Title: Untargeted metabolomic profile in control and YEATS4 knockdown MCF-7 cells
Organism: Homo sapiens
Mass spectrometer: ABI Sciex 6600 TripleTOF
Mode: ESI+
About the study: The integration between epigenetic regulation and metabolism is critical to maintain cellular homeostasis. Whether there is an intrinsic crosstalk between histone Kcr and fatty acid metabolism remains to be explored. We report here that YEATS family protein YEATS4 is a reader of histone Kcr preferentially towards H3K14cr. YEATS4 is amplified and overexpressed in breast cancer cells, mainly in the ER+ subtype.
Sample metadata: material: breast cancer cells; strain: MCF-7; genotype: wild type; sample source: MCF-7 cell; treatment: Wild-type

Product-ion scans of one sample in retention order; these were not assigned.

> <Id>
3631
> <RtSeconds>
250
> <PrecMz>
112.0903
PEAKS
42.0342 -> I=40
43.0286 -> I=60
50.9962 -> I=20
52.0189 -> I=40
68.0150 -> I=40
70.0643 -> I=20
71.0725 -> I=20
71.9496 -> I=20
82.0528 -> I=20
95.0274 -> I=100
//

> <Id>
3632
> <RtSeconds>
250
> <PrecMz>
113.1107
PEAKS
42.0360 -> I=67
43.0148 -> I=33
56.9673 -> I=33
68.0532 -> I=33
69.0458 -> I=33
72.0473 -> I=33
80.0500 -> I=33
95.0630 -> I=33
96.0907 -> I=33
113.1090 -> I=100
//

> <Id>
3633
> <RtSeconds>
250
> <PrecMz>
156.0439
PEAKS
56.0513 -> I=42
56.9673 -> I=42
72.0831 -> I=21
82.0566 -> I=31
83.0629 -> I=31
91.0557 -> I=42
93.0486 -> I=52
110.0760 -> I=100
118.0692 -> I=64
119.0777 -> I=42
//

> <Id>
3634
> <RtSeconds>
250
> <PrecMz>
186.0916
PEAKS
68.0521 -> I=95
84.0482 -> I=80
84.9978 -> I=28
96.0453 -> I=25
102.0561 -> I=8
103.0082 -> I=11
113.0059 -> I=13
114.0571 -> I=100
123.0594 -> I=11
130.0547 -> I=13
//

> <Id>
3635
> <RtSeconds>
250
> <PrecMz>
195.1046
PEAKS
40.9893 -> I=50
42.0360 -> I=50
43.0535 -> I=50
72.0235 -> I=50
82.0159 -> I=100
83.0514 -> I=50
84.0521 -> I=100
84.9940 -> I=50
114.0691 -> I=100
123.0064 -> I=100
//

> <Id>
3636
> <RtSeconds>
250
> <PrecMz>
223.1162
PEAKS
59.0631 -> I=14
91.0557 -> I=41
95.0507 -> I=14
98.9776 -> I=24
107.0508 -> I=8
119.0485 -> I=42
123.0485 -> I=73
136.0785 -> I=100
147.0489 -> I=27
165.0593 -> I=14
//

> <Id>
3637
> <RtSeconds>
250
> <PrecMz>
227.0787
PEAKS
56.0524 -> I=60
74.0629 -> I=100
91.0544 -> I=80
99.0587 -> I=60
100.0768 -> I=60
113.9911 -> I=60
119.0516 -> I=100
124.0106 -> I=60
126.0220 -> I=60
136.0818 -> I=60
//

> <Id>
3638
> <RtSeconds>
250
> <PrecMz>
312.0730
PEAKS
56.9704 -> I=10
59.0544 -> I=5
98.9790 -> I=10
108.0141 -> I=10
124.0435 -> I=16
170.0546 -> I=100
188.0667 -> I=10
198.9827 -> I=60
230.0796 -> I=10
312.0728 -> I=10
//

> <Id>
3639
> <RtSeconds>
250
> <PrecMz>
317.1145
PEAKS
86.1001 -> I=22
98.9762 -> I=74
113.9926 -> I=33
119.0869 -> I=22
142.0527 -> I=33
147.0813 -> I=33
158.0168 -> I=44
170.0546 -> I=44
198.9669 -> I=33
256.9747 -> I=100
//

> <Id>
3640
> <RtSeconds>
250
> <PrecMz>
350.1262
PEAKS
65.0893 -> I=20
98.9776 -> I=40
147.0864 -> I=40
153.0272 -> I=40
166.0901 -> I=40
170.0564 -> I=80
183.9230 -> I=40
192.0229 -> I=40
230.0796 -> I=100
255.1711 -> I=40
//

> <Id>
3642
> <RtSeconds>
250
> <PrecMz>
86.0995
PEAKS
40.0677 -> I=7
41.0405 -> I=100
42.0360 -> I=7
43.0553 -> I=34
44.0514 -> I=27
54.0018 -> I=7
69.0714 -> I=14
70.1007 -> I=7
71.0665 -> I=7
86.0962 -> I=20
//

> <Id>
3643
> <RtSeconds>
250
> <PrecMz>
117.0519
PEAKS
42.0341 -> I=4
43.0313 -> I=13
46.9962 -> I=17
48.9989 -> I=8
54.0359 -> I=17
73.9964 -> I=8
80.1078 -> I=8
89.0194 -> I=73
102.0262 -> I=100
117.0527 -> I=17
//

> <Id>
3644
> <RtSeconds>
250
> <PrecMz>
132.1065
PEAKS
41.0396 -> I=33
43.0553 -> I=65
44.0514 -> I=100
55.0530 -> I=2
69.0714 -> I=3
86.0975 -> I=32
//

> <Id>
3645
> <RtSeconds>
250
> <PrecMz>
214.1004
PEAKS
41.0468 -> I=8
44.0504 -> I=23
83.0001 -> I=23
86.1001 -> I=100
97.0671 -> I=15
98.9775 -> I=8
111.0083 -> I=23
112.9281 -> I=15
122.0604 -> I=15
168.0919 -> I=23
//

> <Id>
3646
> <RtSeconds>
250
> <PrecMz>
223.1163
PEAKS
59.0598 -> I=13
91.0570 -> I=40
95.0506 -> I=23
98.9775 -> I=22
107.0508 -> I=16
119.0530 -> I=87
123.0468 -> I=75
136.0801 -> I=100
147.0488 -> I=15
165.0592 -> I=19
//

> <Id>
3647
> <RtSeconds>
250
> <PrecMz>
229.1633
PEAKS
59.0620 -> I=4
68.0509 -> I=4
70.0666 -> I=100
86.1014 -> I=12
116.0741 -> I=14
120.0826 -> I=7
123.0484 -> I=11
136.0801 -> I=7
146.9261 -> I=7
183.1004 -> I=7
//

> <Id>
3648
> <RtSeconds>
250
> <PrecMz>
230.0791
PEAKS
54.9874 -> I=5
56.9661 -> I=11
70.0666 -> I=6
71.0689 -> I=2
72.9579 -> I=2
98.9789 -> I=100
108.0141 -> I=4
122.0340 -> I=4
124.0481 -> I=5
153.0306 -> I=5
//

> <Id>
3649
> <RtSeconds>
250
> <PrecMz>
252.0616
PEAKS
56.9661 -> I=100
81.0033 -> I=11
84.9602 -> I=11
108.0126 -> I=18
122.0294 -> I=11
124.0465 -> I=50
140.0414 -> I=19
142.0577 -> I=14
170.0527 -> I=53
188.0647 -> I=11
//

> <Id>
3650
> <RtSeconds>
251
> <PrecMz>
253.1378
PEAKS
56.9651 -> I=100
57.0701 -> I=40
89.0592 -> I=40
103.0452 -> I=40
108.0141 -> I=60
124.1154 -> I=40
125.0488 -> I=40
140.0431 -> I=40
142.0560 -> I=40
171.0584 -> I=60
//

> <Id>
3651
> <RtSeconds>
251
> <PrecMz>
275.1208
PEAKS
56.9693 -> I=20
84.0842 -> I=20
98.9775 -> I=100
100.0443 -> I=40
102.9724 -> I=60
154.9384 -> I=40
157.0218 -> I=40
169.0919 -> I=60
214.9705 -> I=40
217.1126 -> I=40
//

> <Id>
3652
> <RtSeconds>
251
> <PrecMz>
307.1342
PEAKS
56.9598 -> I=3
58.9076 -> I=3
69.9325 -> I=3
122.0760 -> I=100
144.0495 -> I=55
158.0909 -> I=11
164.0874 -> I=91
174.0435 -> I=11
175.0480 -> I=6
225.0213 -> I=22
//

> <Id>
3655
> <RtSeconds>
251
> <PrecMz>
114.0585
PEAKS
40.0232 -> I=43
41.0414 -> I=50
43.0193 -> I=50
44.0551 -> I=100
44.9730 -> I=43
49.0106 -> I=43
51.9033 -> I=43
53.0404 -> I=43
70.0324 -> I=100
101.0236 -> I=50
//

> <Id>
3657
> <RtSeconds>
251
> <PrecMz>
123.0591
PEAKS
40.0214 -> I=5
41.0270 -> I=10
42.0350 -> I=100
53.0404 -> I=12
58.0649 -> I=10
59.0749 -> I=5
67.0298 -> I=5
78.0358 -> I=12
80.0486 -> I=37
123.0592 -> I=7
//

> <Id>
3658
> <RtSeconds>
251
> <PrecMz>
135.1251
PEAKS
40.0303 -> I=3
41.0360 -> I=3
42.0468 -> I=7
43.0525 -> I=21
44.0513 -> I=68
45.0560 -> I=44
45.9376 -> I=3
46.0739 -> I=100
78.0432 -> I=3
89.1161 -> I=56
//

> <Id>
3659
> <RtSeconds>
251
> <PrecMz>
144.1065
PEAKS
43.0184 -> I=18
56.0502 -> I=18
58.9799 -> I=27
74.0628 -> I=36
75.9493 -> I=27
84.0828 -> I=100
85.0897 -> I=27
102.0574 -> I=36
102.9709 -> I=27
144.1051 -> I=69
//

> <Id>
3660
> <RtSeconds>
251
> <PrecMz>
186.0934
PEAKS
68.0496 -> I=62
84.0468 -> I=100
84.9977 -> I=9
96.0451 -> I=19
103.0080 -> I=5
113.0057 -> I=8
114.0584 -> I=81
123.0638 -> I=14
130.0577 -> I=5
142.0492 -> I=7
//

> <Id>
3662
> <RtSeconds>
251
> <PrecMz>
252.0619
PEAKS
56.9661 -> I=100
99.0571 -> I=25
100.9925 -> I=25
108.0154 -> I=20
122.0308 -> I=15
124.0449 -> I=82
128.9861 -> I=15
140.0496 -> I=20
142.0592 -> I=15
170.0562 -> I=69
//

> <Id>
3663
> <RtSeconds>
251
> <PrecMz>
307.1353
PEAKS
43.0193 -> I=2
57.0722 -> I=2
81.0475 -> I=3
83.9759 -> I=2
122.0743 -> I=100
144.0544 -> I=39
158.0925 -> I=3
164.0891 -> I=61
174.0471 -> I=3
225.0168 -> I=9
//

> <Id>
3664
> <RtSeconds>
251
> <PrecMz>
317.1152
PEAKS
98.9774 -> I=80
113.9879 -> I=80
122.0743 -> I=60
142.0542 -> I=40
144.0544 -> I=60
147.0828 -> I=100
158.0200 -> I=60
164.0891 -> I=60
186.0137 -> I=100
256.9743 -> I=100
//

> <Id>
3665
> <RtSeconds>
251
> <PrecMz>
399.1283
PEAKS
72.0806 -> I=15
85.1027 -> I=8
248.0263 -> I=15
256.9653 -> I=62
270.0454 -> I=15
286.0446 -> I=31
339.1013 -> I=15
340.9257 -> I=15
358.0623 -> I=15
399.1333 -> I=100
//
